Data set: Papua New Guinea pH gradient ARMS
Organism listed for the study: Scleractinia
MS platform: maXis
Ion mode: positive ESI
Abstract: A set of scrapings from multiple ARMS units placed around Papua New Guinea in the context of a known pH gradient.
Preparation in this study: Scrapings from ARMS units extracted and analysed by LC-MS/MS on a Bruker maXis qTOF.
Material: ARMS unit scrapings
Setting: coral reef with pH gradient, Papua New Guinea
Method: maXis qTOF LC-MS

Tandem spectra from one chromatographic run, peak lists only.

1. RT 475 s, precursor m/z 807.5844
m/z, I(rel)
349.2144, 100
482.3717, 35
350.2169, 30
352.1123, 15
429.2890, 14
526.2347, 14
226.9535, 12
449.3224, 12
471.1768, 12
483.3873, 12
660.2568, 12
161.0212, 11
347.1296, 11
479.1547, 11
454.1614, 11
497.2177, 11
551.3633, 11
804.4847, 11
347.1555, 11
347.1036, 11
805.5029, 11
351.2914, 11
485.1458, 11
697.4893, 11
346.2736, 10
347.2223, 10
350.8624, 10
352.2804, 10

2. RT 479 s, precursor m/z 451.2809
m/z, I(rel)
451.2805, 100
343.2254, 82
313.2122, 43
161.1374, 25
337.2190, 22
361.2265, 20
342.2094, 19
297.1315, 18
177.0882, 17
123.0444, 17
314.2071, 16
173.0777, 15
369.2095, 15
257.1515, 15
159.0825, 15
317.3653, 14
112.9956, 14
169.0174, 13
228.1415, 13
449.2885, 12
181.0161, 11
319.1653, 11
344.2259, 11
448.2766, 11
349.2053, 11
175.9460, 10
449.2463, 10
285.1821, 9

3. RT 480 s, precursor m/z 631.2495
m/z, I(rel)
631.2566, 100
537.2278, 58
587.2617, 51
555.2412, 49
556.2538, 36
538.2261, 32
581.2138, 29
569.2451, 28
614.2489, 24
599.2157, 23
613.2509, 21
589.2735, 20
173.0917, 19
226.9518, 19
588.2563, 19
582.2237, 19
157.0109, 18
349.2042, 18
278.1115, 17
499.2521, 17
558.1035, 17
142.9342, 17
424.8716, 17
301.2175, 16
362.9306, 16
511.2347, 16
483.2276, 16
158.9696, 15

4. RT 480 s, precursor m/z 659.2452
m/z, I(rel)
659.2468, 100
599.2151, 8
627.2176, 8
657.4134, 7
147.0545, 6
145.0990, 6
507.2660, 6
600.2099, 6
615.2695, 6
592.2114, 6
210.0753, 6
209.0899, 6
331.2706, 6
242.2127, 5
323.1992, 5
373.2473, 5
455.1840, 5
583.2374, 5
210.1561, 5
601.2222, 5
616.2572, 5
221.8933, 5
393.1691, 5
628.2198, 5
656.3898, 5
147.0762, 5
292.1774, 5
357.2281, 5

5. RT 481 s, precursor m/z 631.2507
m/z, I(rel)
537.2260, 100
581.2206, 41
538.2304, 26
555.2390, 26
628.9217, 26
588.2586, 24
587.2617, 24
349.2070, 22
556.2541, 22
230.9998, 19
376.2249, 17
561.3046, 16
300.1957, 16
338.2175, 16
529.1415, 15
181.0989, 15
375.2182, 15
594.1932, 15
347.1847, 14
190.9237, 14
288.9233, 14
303.1858, 13
325.1984, 13
527.2343, 13
544.2405, 13
226.9464, 13
321.2305, 13
468.2244, 13

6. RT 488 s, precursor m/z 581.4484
m/z, I(rel)
313.2109, 100
314.2127, 18
375.2278, 12
248.0990, 7
243.9442, 7
309.1234, 7
391.1131, 6
444.1518, 6
237.1139, 6
563.1694, 6
309.1584, 6
421.3963, 6
135.1197, 6
143.0733, 6
517.3745, 6
308.2527, 5
419.3886, 5
495.3063, 5
235.1719, 5
313.1287, 5
353.2411, 5
381.1984, 5
509.2719, 5
513.3264, 5
536.2205, 5
568.4382, 5
311.1281, 5
496.3262, 5

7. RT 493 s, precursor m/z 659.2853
m/z, I(rel)
659.2913, 100
357.2164, 8
315.2058, 7
631.2439, 7
226.9619, 6
621.3871, 6
539.3162, 6
314.2102, 6
223.1604, 6
467.2874, 6
620.3658, 6
351.2242, 5
476.8086, 5
147.0833, 5
379.2844, 5
213.9027, 5
343.1839, 5
347.8821, 5
580.3037, 5
194.1130, 5
353.2105, 5
629.2504, 5
363.1917, 5
328.1695, 5
374.2856, 5
545.1553, 5
587.8260, 5
111.0807, 4

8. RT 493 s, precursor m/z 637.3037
m/z, I(rel)
581.2448, 100
582.2411, 35
393.0863, 25
637.3026, 23
226.9507, 22
525.1769, 22
526.1896, 16
634.3251, 14
135.1148, 13
158.9611, 13
635.3358, 12
362.9377, 11
635.2430, 11
363.2251, 10
479.2409, 10
607.2498, 9
243.9344, 9
288.9290, 8
496.7599, 8
354.1686, 8
503.2347, 8
581.1766, 8
311.7527, 8
357.2352, 8
173.1324, 8
364.2279, 8
579.4315, 8
373.2544, 8

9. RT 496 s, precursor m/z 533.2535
m/z, I(rel)
533.2554, 100
515.2446, 60
516.2422, 35
517.2505, 13
505.2563, 12
158.9621, 10
518.2255, 9
226.9539, 9
530.2964, 7
231.1756, 6
433.2151, 6
403.4762, 6
531.3902, 6
319.1832, 6
200.9575, 6
318.8952, 6
353.0876, 6
487.2873, 6
515.7233, 6
107.9673, 6
284.0775, 5
347.1407, 5
471.1767, 5
194.9405, 5
500.2977, 5
489.2643, 5
353.8696, 5
504.2048, 5

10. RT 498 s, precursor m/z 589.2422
m/z, I(rel)
589.2468, 100
587.2253, 32
545.2607, 16
313.2062, 8
527.2111, 8
331.2251, 8
483.2082, 6
513.2258, 6
514.2362, 5
528.2020, 5
544.2493, 4
232.1540, 4
529.2248, 4
283.0688, 4
317.1846, 4
543.2509, 4
587.6678, 4
99.0823, 3
229.1557, 3
346.1551, 3
562.4422, 3
296.1513, 3
239.1838, 3
275.2251, 3
145.0967, 3
253.1565, 3
477.2180, 3
412.2663, 3

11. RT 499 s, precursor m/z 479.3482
m/z, I(rel)
479.3495, 100
301.2142, 10
404.2557, 7
461.2740, 6
122.0309, 5
393.3069, 5
115.0718, 5
380.3590, 5
135.0848, 5
277.1795, 5
421.2241, 5
217.0051, 4
183.0539, 4
129.0655, 4
165.0128, 4
302.2198, 4
359.2997, 4
396.3004, 4
467.2490, 4
369.2534, 4
463.2310, 4
445.3652, 4
370.2425, 4
474.4106, 4
331.9807, 4
353.2181, 4
189.1296, 4
283.2091, 3

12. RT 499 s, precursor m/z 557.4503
m/z, I(rel)
301.2108, 100
302.2120, 13
431.2907, 7
537.2295, 7
265.0880, 7
353.2967, 7
399.2813, 6
331.1834, 6
186.1065, 6
347.2182, 6
363.2261, 6
517.1882, 6
555.1688, 5
303.1962, 5
345.2074, 5
244.9240, 5
291.2261, 5
350.8880, 5
554.4392, 5
476.2354, 5
500.3506, 5
319.2433, 5
409.2287, 5
555.2236, 5
343.2136, 4
419.2414, 4
471.4009, 4
325.2595, 4

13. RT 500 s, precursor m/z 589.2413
m/z, I(rel)
589.2409, 100
587.2280, 92
513.2588, 32
318.3334, 26
533.2552, 24
545.2642, 24
511.2142, 23
313.2033, 22
301.2067, 22
352.1901, 20
158.9742, 18
587.3821, 17
109.0991, 17
167.1131, 17
164.9207, 16
230.0992, 16
251.1232, 16
292.2286, 16
527.2431, 16
291.1919, 16
430.3775, 15
532.2451, 15
543.2401, 15
546.2482, 15
235.1653, 15
367.1812, 15
331.2142, 14
454.2200, 14

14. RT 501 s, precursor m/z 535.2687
m/z, I(rel)
535.2712, 100
533.2543, 11
508.2838, 10
507.2782, 8
515.2463, 7
262.9167, 7
500.3375, 5
383.2290, 5
313.8755, 5
250.1436, 5
314.9341, 5
223.1609, 4
226.1348, 4
224.7871, 4
379.2460, 4
516.2526, 4
142.9352, 4
414.2241, 4
463.2827, 4
468.3640, 4
515.4067, 4
473.3129, 3
475.2068, 3
520.2479, 3
488.3111, 3
516.2972, 3
196.9768, 3
489.2219, 3

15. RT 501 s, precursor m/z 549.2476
m/z, I(rel)
549.2493, 100
476.2210, 28
521.2591, 23
503.2467, 17
504.2439, 14
481.3655, 11
531.2483, 9
547.2396, 8
521.5106, 7
251.0226, 7
288.9146, 7
461.2288, 7
376.3873, 7
520.8655, 7
534.5852, 7
447.1869, 7
281.0798, 7
414.2930, 7
113.0611, 6
251.1046, 6
345.1225, 6
377.4034, 6
477.2568, 6
547.4072, 6
349.2089, 6
522.2808, 6
375.2530, 6
407.2625, 6

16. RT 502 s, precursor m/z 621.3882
m/z, I(rel)
621.3871, 100
164.9186, 30
503.3136, 24
429.8579, 20
158.9695, 20
220.9278, 20
618.8407, 19
427.1636, 18
221.1971, 17
340.2411, 17
353.2894, 16
487.1596, 16
301.2153, 16
505.3178, 16
212.1369, 15
378.2506, 15
175.0363, 15
261.1497, 15
377.2370, 15
157.1206, 14
472.9016, 14
414.1840, 14
197.1333, 13
504.3268, 13
521.3148, 13
316.2599, 13
371.2083, 13
448.4197, 13

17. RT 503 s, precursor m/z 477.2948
m/z, I(rel)
369.2420, 100
477.2968, 99
475.3363, 17
370.2452, 17
475.2485, 13
118.9661, 12
104.9693, 11
177.1676, 11
344.1804, 10
366.1834, 10
323.1347, 10
413.2930, 9
213.1671, 9
135.1242, 8
149.1324, 8
433.3142, 8
441.1752, 8
449.2419, 8
345.2778, 8
372.2442, 7
443.2762, 7
196.1258, 7
396.2925, 7
189.1296, 7
235.1289, 7
371.2581, 7
471.3535, 6
439.3712, 6

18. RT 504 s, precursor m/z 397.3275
m/z, I(rel)
397.3282, 100
327.2264, 28
265.0914, 22
143.0042, 21
129.9715, 18
225.1543, 17
365.1632, 17
109.1450, 17
142.0515, 17
329.2263, 15
199.1447, 15
250.1626, 15
371.2236, 15
209.1877, 14
253.1967, 14
338.1665, 14
395.2478, 14
328.2276, 14
147.0858, 13
295.1382, 13
181.0990, 13
366.1603, 13
90.9769, 12
135.1173, 12
139.0410, 12
377.2798, 12
173.1353, 12
350.1952, 12

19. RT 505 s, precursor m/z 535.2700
m/z, I(rel)
535.2737, 100
533.2603, 30
397.3220, 19
497.3061, 13
327.2151, 13
477.2947, 13
450.2464, 13
262.9248, 12
330.9409, 12
497.3531, 12
306.2013, 12
291.2262, 12
223.1015, 12
367.7119, 12
533.4476, 11
501.1124, 11
470.3563, 11
165.0513, 11
180.0694, 11
506.2264, 11
396.2213, 11
229.0923, 10
200.9574, 10
508.2345, 10
328.2318, 9
367.1778, 9
514.2192, 9
516.3967, 9

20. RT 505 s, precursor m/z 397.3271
m/z, I(rel)
397.3272, 100
327.2247, 21
329.2392, 9
328.2356, 7
173.0986, 7
259.1725, 7
251.0984, 6
231.0727, 6
99.0466, 6
121.1029, 6
160.1209, 6
310.0792, 5
373.2703, 5
381.1709, 5
204.0330, 5
329.1513, 4
199.0156, 4
329.9353, 4
381.3108, 4
393.9271, 4
325.3675, 3
395.7581, 2
186.9765, 2

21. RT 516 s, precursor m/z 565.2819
m/z, I(rel)
226.9517, 100
565.2820, 78
536.2245, 22
533.2469, 18
563.3706, 18
439.3044, 16
173.0776, 16
220.9337, 14
318.2166, 14
229.0651, 14
498.3628, 13
381.8237, 13
477.2697, 13
563.2316, 12
509.2757, 12
141.0168, 12
488.2626, 12
260.0349, 11
335.2486, 11
224.9482, 10
315.2308, 10
428.3654, 10
222.9468, 10
158.9665, 10
419.3270, 10
121.0656, 9
190.0888, 9
431.2949, 9

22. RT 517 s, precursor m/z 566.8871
m/z, I(rel)
226.9494, 100
158.9651, 67
565.2838, 56
499.3679, 19
549.2811, 17
240.2746, 15
537.2827, 13
537.4654, 13
292.9134, 12
483.3590, 12
310.3036, 11
449.1916, 11
523.3397, 11
262.8863, 11
564.7999, 10
533.2486, 10
173.1301, 9
565.2114, 9
296.1579, 9
366.8883, 9
297.2311, 9
235.1291, 9
270.1967, 8
217.9357, 8
433.3643, 8
479.3507, 8
489.2355, 8
506.5806, 8

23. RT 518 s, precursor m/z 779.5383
m/z, I(rel)
401.2669, 100
402.2681, 27
139.0359, 20
153.0521, 20
216.9378, 5
399.2239, 5
280.2629, 5
353.2370, 5
226.9521, 5
154.0549, 5
401.3187, 5
421.1753, 5
199.0997, 5
140.0354, 4
327.2295, 4
196.0757, 4
646.2582, 4
124.0420, 4
227.9641, 4
398.9077, 4

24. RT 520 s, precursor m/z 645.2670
m/z, I(rel)
645.2693, 100
613.2426, 18
226.9526, 15
537.2100, 10
627.2451, 10
585.2505, 10
569.2473, 10
643.3917, 8
287.6812, 8
586.2534, 7
588.2655, 7
375.2801, 7
559.8208, 7
453.2922, 7
614.3290, 7
288.9214, 7
200.9460, 6
315.1850, 6
587.2527, 6
608.8315, 6
171.0806, 6
262.2605, 6
304.9012, 6
628.2653, 6
312.9243, 6
399.2498, 6
504.3878, 6
615.2598, 6

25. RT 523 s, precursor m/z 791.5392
m/z, I(rel)
413.2664, 100
401.2659, 93
153.0522, 42
402.2688, 42
414.2678, 41
139.0351, 34
403.2768, 14
415.2683, 13
226.9526, 11
608.8663, 9
401.3445, 9
271.1987, 8
413.3607, 8
430.9070, 8
479.5251, 8
325.2241, 8
362.9081, 8
489.2268, 8
374.1978, 8
411.3375, 8
283.2007, 7
437.2218, 7
429.2331, 7
586.3275, 7
286.2078, 7
297.2278, 7
399.2938, 7
414.6702, 7

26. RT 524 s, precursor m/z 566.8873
m/z, I(rel)
226.9517, 100
158.9662, 34
119.0857, 18
506.3883, 17
184.0762, 15
483.2805, 15
451.2484, 14
547.3381, 12
131.0927, 12
565.2969, 12
228.9631, 11
436.2072, 11
499.1814, 11
516.3611, 10
547.3008, 10
428.8687, 10
235.1323, 10
445.3659, 10
172.0269, 9
449.2931, 9
451.2949, 9
229.0805, 9
165.0822, 9
526.4724, 9
533.3213, 9
193.1138, 9
264.2596, 9
283.2833, 9

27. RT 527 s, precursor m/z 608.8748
m/z, I(rel)
200.9530, 100
226.9510, 30
307.1262, 28
606.4522, 26
407.2264, 23
197.9753, 18
329.1079, 18
409.2209, 18
331.1800, 17
334.2110, 17
273.1784, 15
339.1884, 15
337.8482, 15
576.3751, 15
129.9942, 14
338.1776, 14
379.1918, 14
419.3190, 14
275.3008, 14
341.2090, 14
606.9081, 14
231.0968, 13
341.2809, 13
355.2185, 13
588.3865, 13
164.9235, 12
541.3569, 12
576.8912, 12

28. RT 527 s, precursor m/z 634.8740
m/z, I(rel)
226.9502, 100
158.9606, 19
362.9248, 15
219.1038, 14
228.9447, 13
139.0387, 13
361.2680, 12
364.9237, 12
142.9400, 12
552.3822, 11
298.0240, 11
321.1487, 11
615.3752, 11
342.2411, 11
367.3113, 11
437.1924, 10
547.4306, 10
276.1303, 10
317.2057, 10
332.1948, 10
353.2371, 10
363.9207, 10
631.4227, 10
362.0060, 9
500.2397, 9
239.0791, 9
384.2310, 9
399.1344, 9

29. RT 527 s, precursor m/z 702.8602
m/z, I(rel)
226.9495, 100
362.9256, 42
637.2958, 22
635.2699, 15
159.9723, 15
567.3896, 15
415.2806, 14
481.4267, 13
683.4064, 13
294.9354, 13
158.9688, 12
451.2606, 12
700.5512, 12
447.9185, 12
373.2279, 12
295.1211, 11
637.4349, 11
434.8942, 11
441.3510, 11
228.9628, 10
661.2949, 10
291.1244, 10
304.2473, 10
474.9120, 10
304.9698, 10
341.2441, 10
411.2646, 10
633.2663, 10

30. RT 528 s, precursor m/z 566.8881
m/z, I(rel)
226.9495, 100
158.9647, 49
564.5062, 18
135.1149, 16
339.1627, 15
185.9355, 14
107.0881, 14
433.2480, 14
338.1152, 13
503.3155, 13
529.5584, 13
159.1201, 13
227.9531, 13
314.1717, 13
429.2845, 12
172.1181, 12
277.1745, 11
377.3299, 11
389.2719, 11
421.3059, 11
500.0348, 11
565.2582, 11
327.1575, 11
383.2718, 10
104.1167, 10
497.2439, 10
564.3631, 9
221.1616, 9

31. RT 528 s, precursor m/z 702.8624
m/z, I(rel)
226.9519, 100
362.9290, 51
294.9422, 30
430.9167, 23
347.2628, 14
310.9312, 14
643.3018, 13
700.4298, 13
668.4018, 12
513.3304, 12
638.3093, 12
352.2688, 12
637.2733, 12
262.9215, 11
659.2952, 11
659.4791, 11
158.9720, 11
343.1068, 10
356.8406, 10
242.9223, 10
300.1648, 10
639.0235, 10
333.1712, 10
677.4466, 10
438.8958, 10
540.5051, 10
638.2640, 9
419.2985, 9

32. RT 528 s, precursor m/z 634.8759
m/z, I(rel)
226.9505, 100
341.2408, 24
362.9319, 21
369.1023, 16
451.1928, 13
158.9639, 12
351.2163, 12
555.3890, 12
142.9399, 12
235.1259, 12
215.1446, 11
294.9421, 11
294.1475, 10
331.1979, 10
633.2922, 10
505.3401, 10
228.1504, 9
513.3384, 9
209.0754, 9
315.2008, 9
141.0215, 8
151.0341, 8
226.7397, 8
227.9427, 8
263.1410, 8
160.8696, 8
228.9567, 8
361.7863, 8

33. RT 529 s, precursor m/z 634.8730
m/z, I(rel)
226.9483, 100
158.9628, 22
294.9398, 20
362.9332, 15
309.2073, 14
540.9174, 13
467.2366, 12
315.1922, 12
345.2818, 11
352.9044, 11
599.9078, 11
517.3387, 11
179.1467, 11
481.9118, 11
317.1988, 10
445.2985, 10
329.1117, 10
443.2598, 10
605.2524, 10
191.0643, 10
359.2163, 10
632.4606, 10
297.1899, 9
341.2411, 9
360.2136, 9
121.0635, 9
251.1489, 9
575.3533, 9

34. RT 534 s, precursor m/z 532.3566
m/z, I(rel)
362.9440, 100
186.1068, 86
187.0800, 86
445.3659, 79
262.9168, 78
462.8121, 78
489.4074, 71
357.2736, 70
463.3475, 70
465.2214, 70
516.5375, 70
298.0072, 64
438.2921, 64
513.5024, 62
226.9477, 57
393.3194, 57
463.2404, 56
200.9492, 52
530.4067, 51
243.9443, 49
529.3943, 49
330.9051, 46
365.2169, 46
373.2706, 43
514.2513, 43

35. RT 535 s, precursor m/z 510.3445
m/z, I(rel)
510.3446, 100
135.0525, 16
239.9639, 15
430.3821, 15
156.1368, 14
284.1411, 14
508.2882, 13
306.9017, 11
309.1861, 11
469.3638, 11
508.3914, 10
446.9291, 10
467.2578, 10
508.1671, 9
419.2130, 9
475.3327, 9
379.9090, 8
160.9529, 8
381.0964, 8
359.8206, 7
387.9615, 7
457.2880, 7
467.3352, 7
231.1694, 6
507.4496, 6
98.9713, 6

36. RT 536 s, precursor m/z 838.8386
m/z, I(rel)
430.9138, 100
226.9491, 82
774.5739, 19
294.9358, 18
447.9226, 17
565.1448, 16
582.8864, 16
562.7297, 15
483.3280, 15
113.0633, 15
362.9253, 14
614.8370, 14
158.9620, 13
242.9209, 12
836.2609, 12
173.0724, 12
431.8945, 12
639.3959, 12
771.2266, 12
583.8670, 12
593.8541, 12
343.1326, 12
500.9075, 12
679.5098, 12
437.1132, 11
535.0639, 11
568.2432, 11
635.2631, 11

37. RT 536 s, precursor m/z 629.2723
m/z, I(rel)
629.2709, 100
627.4526, 22
200.9487, 17
627.4943, 16
158.9693, 16
336.9083, 15
349.2680, 14
338.9644, 14
252.8671, 14
625.6411, 13
144.9334, 12
340.2077, 12
221.1110, 12
404.9239, 12
511.4648, 12
580.3563, 11
547.3399, 11
446.9244, 10
389.2282, 10
542.2318, 10
562.3420, 9
226.9495, 9
509.2797, 9
535.0909, 8
626.4329, 8
504.2441, 8
612.3763, 8
621.8090, 6

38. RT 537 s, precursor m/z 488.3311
m/z, I(rel)
488.3278, 100
184.0757, 20
416.8687, 17
226.9508, 15
438.2952, 15
372.8892, 14
485.3378, 13
216.9112, 13
346.0730, 12
432.0718, 12
129.9850, 12
200.9527, 12
327.8847, 12
486.2414, 12
450.3557, 12
384.8705, 11
97.1013, 11
469.3805, 11
445.1045, 11
291.1851, 10
381.2791, 10
228.9565, 9
325.1408, 9
429.3747, 9
431.3069, 9
486.2765, 9
175.9562, 8
339.1403, 7

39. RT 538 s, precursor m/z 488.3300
m/z, I(rel)
488.3291, 100
205.0802, 30
265.9699, 15
456.2709, 13
158.9618, 13
150.1305, 13
216.9234, 13
330.2494, 13
200.9572, 12
445.1884, 12
353.0833, 12
453.2915, 11
409.2364, 10
226.9513, 10
339.9324, 10
486.3336, 10
389.3068, 9
472.9141, 9
470.8130, 9
298.9210, 7
240.9224, 7
366.8914, 7
485.2764, 7
449.3384, 6
351.2793, 6
424.1616, 5
219.8285, 5
455.4083, 4

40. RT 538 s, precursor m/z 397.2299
m/z, I(rel)
329.2429, 100
330.2448, 26
189.0172, 16
337.1787, 16
159.9645, 14
395.2073, 14
331.2644, 13
287.1275, 9

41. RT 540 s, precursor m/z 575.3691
m/z, I(rel)
273.1448, 100
323.2274, 23
274.1493, 19
549.2613, 17
200.9490, 17
447.2105, 17
424.2887, 16
291.1545, 16
573.4777, 16
226.9530, 15
487.4050, 15
188.1509, 15
295.1310, 15
297.1345, 15
325.2108, 15
527.1928, 15
265.9764, 15
430.4311, 15
275.1552, 14
429.2634, 14
489.2697, 14
495.3458, 14
515.4016, 14
129.9873, 14
310.9274, 14
208.9457, 13
274.8944, 12
301.2067, 12

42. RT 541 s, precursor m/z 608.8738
m/z, I(rel)
200.9512, 100
336.9225, 27
607.3073, 23
294.9466, 14
576.3652, 13
446.9037, 13
547.2706, 11
462.2293, 11
451.2603, 11
233.1555, 11
197.9668, 10
242.9254, 10
226.9552, 10
151.0267, 10
307.1319, 10
528.2813, 9
548.2641, 8
334.1999, 8
158.9617, 8
371.0969, 8
593.3495, 8
308.1370, 7
499.1716, 7
592.4676, 7
247.1341, 7
355.1883, 7
443.9215, 7
447.8845, 7

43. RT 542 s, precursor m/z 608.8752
m/z, I(rel)
607.2916, 100
200.9503, 98
547.2709, 48
226.9471, 27
336.9281, 21
549.2756, 16
474.2395, 14
193.0636, 13
181.0721, 12
548.2803, 12
373.1046, 11
201.9538, 11
378.9086, 11
268.9396, 11
326.2076, 11
547.3462, 10
181.1578, 10
586.5336, 9
404.9280, 9
279.1211, 9
457.8325, 9
460.2672, 9
263.1957, 9
606.2870, 9
270.9787, 9
215.0657, 8
433.0116, 8
515.2843, 8

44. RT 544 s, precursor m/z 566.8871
m/z, I(rel)
226.9510, 100
158.9640, 31
555.2054, 18
303.2375, 12
341.2215, 11
170.1938, 10
311.1870, 10
336.9192, 9
95.0822, 9
564.5007, 9
294.9441, 9
490.3400, 8
209.0378, 8
362.9277, 8
227.9548, 8
367.2726, 8
565.3539, 8
226.8743, 8
148.0018, 8
90.9767, 7
229.2637, 7
244.1675, 7
141.0922, 7
432.9161, 7
291.1545, 7
505.3798, 7
247.0932, 6
421.3054, 6

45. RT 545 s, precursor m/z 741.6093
m/z, I(rel)
741.6154, 100
336.9290, 30
265.9705, 27
381.3149, 25
163.1114, 19
226.9557, 19
401.9370, 18
404.9143, 18
472.9096, 16
739.8892, 15
200.9520, 15
708.8354, 14
432.2424, 14
380.3136, 13
338.1632, 13
158.9648, 13
514.3821, 12
198.0399, 12
337.2488, 12
484.3222, 12
243.8665, 12
376.9091, 12
458.2592, 12
686.4382, 12
146.1004, 11
315.1464, 11
439.3869, 11
137.0583, 11

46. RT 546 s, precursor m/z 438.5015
m/z, I(rel)
438.5006, 100
416.1791, 10
338.0204, 9
158.9797, 8
96.9231, 7
293.1826, 7
264.1301, 6
301.2177, 6
283.1324, 6
436.2278, 6
320.1191, 5
243.2919, 5
377.2530, 5
288.2386, 5

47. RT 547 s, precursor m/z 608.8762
m/z, I(rel)
200.9492, 100
242.9413, 31
607.2961, 25
336.9493, 18
226.9450, 17
471.4016, 17
380.9381, 16
606.4037, 16
295.9391, 14
351.1757, 14
355.2515, 13
491.2847, 13
494.3199, 13
158.9672, 13
142.9401, 12
202.9572, 12
260.1989, 12
419.2746, 12
201.9550, 12
465.2214, 12
513.3363, 12
197.9839, 11
472.9065, 11
294.9368, 11
265.9575, 11
382.8360, 11
502.8698, 10
517.3926, 10

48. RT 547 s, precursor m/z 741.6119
m/z, I(rel)
741.6154, 100
404.9168, 47
336.9225, 31
226.9512, 30
158.9631, 27
200.9526, 26
319.1833, 24
381.3266, 22
155.0051, 21
401.9436, 20
294.9436, 20
386.2391, 19
455.2777, 19
697.9889, 19
540.8251, 18
265.2602, 17
352.8896, 17
381.2994, 17
421.2370, 17
133.1031, 17
498.9279, 17
643.2017, 17
265.9611, 16
378.9287, 16
570.8323, 16
607.4628, 16
362.2942, 16
362.9308, 16

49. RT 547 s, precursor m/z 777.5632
m/z, I(rel)
777.5692, 100
226.9534, 28
200.9435, 19
158.9647, 18
362.9255, 17
216.9292, 17
451.2906, 16
265.2667, 15
422.9420, 15
394.2909, 15
237.1691, 15
775.3892, 14
570.8893, 14
381.2062, 13
485.2162, 13
693.1896, 13
693.2248, 13
440.2190, 12
311.2496, 12
337.2928, 12
575.1960, 12
371.6574, 12
447.8936, 12
574.8477, 12
355.2826, 11
437.2177, 11
774.6024, 11
521.3476, 11

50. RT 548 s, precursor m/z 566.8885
m/z, I(rel)
226.9509, 100
158.9633, 57
565.3154, 12
159.1152, 11
189.0367, 9
280.8965, 9
226.8878, 8
493.2759, 8
205.1489, 8
278.0684, 8
286.2249, 8
225.1693, 8
229.0111, 8
221.1469, 7
197.1222, 7
171.1144, 7
185.1360, 7
202.1668, 7
263.1703, 7
350.2512, 7
157.0995, 7
279.1747, 7
139.9083, 7
232.9309, 6
242.1601, 6
135.1174, 6
144.0963, 6
226.1858, 6

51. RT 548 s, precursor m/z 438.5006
m/z, I(rel)
438.5033, 100
265.1466, 7
152.9405, 6
214.2495, 6
143.0804, 6
436.4854, 5
212.2385, 5
226.9557, 5
236.9238, 5
399.3214, 5
195.1072, 4
267.0425, 4
357.2433, 4
316.9329, 3
436.0739, 3
240.2746, 3
252.8802, 3
